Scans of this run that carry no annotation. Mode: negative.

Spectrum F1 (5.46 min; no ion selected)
strong (>30%): 564.4782
medium (5-30%): 536.5839 550.3932 552.5000 557.3472 647.6788
weak (<5%): 565.5178 622.6672

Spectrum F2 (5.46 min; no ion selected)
strong (>30%): 550.4296 564.5067
medium (5-30%): 551.5121 562.5014 565.4172 592.4177 635.6668 644.5031 646.7699
weak (<5%): 578.4193 582.5000

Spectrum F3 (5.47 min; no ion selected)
strong (>30%): 550.3387 551.4842 564.4437 565.7553
medium (5-30%): 511.1689 646.3694 647.5837 678.4167
weak (<5%): 537.3333 589.1667 606.2500 617.4167

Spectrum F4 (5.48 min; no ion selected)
strong (>30%): 550.3932 564.5417
medium (5-30%): 513.2500 551.4020 565.5228 648.7518 673.4167
weak (<5%): 533.2500 595.4167 606.6667 646.6790 647.7500 657.4167 671.1667

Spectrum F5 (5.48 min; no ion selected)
strong (>30%): 550.5134 564.3763 565.5281
medium (5-30%): 522.6179 536.6227 551.5027 569.2582 578.3393 592.5670
weak (<5%): 541.3333 583.0839

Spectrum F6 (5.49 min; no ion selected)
strong (>30%): 550.4238 564.4238
medium (5-30%): 551.3765 565.1475 565.8054 569.3340 646.5823 657.7500 667.8333 687.2717
weak (<5%): 521.3339 555.0013

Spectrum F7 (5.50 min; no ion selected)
strong (>30%): 550.5255 564.4698 575.5001
medium (5-30%): 551.6907 565.5715 646.6463 649.4167 683.6667
weak (<5%): 559.1674 567.5000 657.6756

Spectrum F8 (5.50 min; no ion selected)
strong (>30%): 550.5204 564.4471
medium (5-30%): 551.5251 552.5182 565.0833 565.6115 639.5833 645.4171 646.7599
weak (<5%): 629.5000 646.2500 647.5833

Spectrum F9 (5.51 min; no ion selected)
strong (>30%): 550.5089 564.4337
medium (5-30%): 539.6700 551.6237 565.2256 593.6667 641.3345 646.5000 664.7509
weak (<5%): 576.2500 631.5833 634.5847

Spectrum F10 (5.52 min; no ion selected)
strong (>30%): 550.3436 564.4564
medium (5-30%): 551.4984 565.5157 646.5019
weak (<5%): 509.2500 512.4167 663.7500

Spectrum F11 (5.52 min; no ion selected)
strong (>30%): 550.4868 551.4181 564.4597
medium (5-30%): 565.4905 566.4141 606.6651 646.6672 647.5099
weak (<5%): 576.0833

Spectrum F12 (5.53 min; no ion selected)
strong (>30%): 550.3465 551.4376 564.4673 565.4750 566.4370 585.3339 639.2500 645.4215 646.6671
medium (5-30%): 592.3953 593.6685 599.2500 618.7507 647.5012

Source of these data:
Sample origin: Mus musculus
Mass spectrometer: TSQ Altis
Preparation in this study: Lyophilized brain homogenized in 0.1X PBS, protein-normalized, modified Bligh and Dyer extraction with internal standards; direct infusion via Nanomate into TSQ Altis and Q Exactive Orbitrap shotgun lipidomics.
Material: cerebrum (brain)
Treatment: control diet (OpenStandard Diet)
This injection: sample source: Cerebrum; chromatography: None (Direct infusion)
Project: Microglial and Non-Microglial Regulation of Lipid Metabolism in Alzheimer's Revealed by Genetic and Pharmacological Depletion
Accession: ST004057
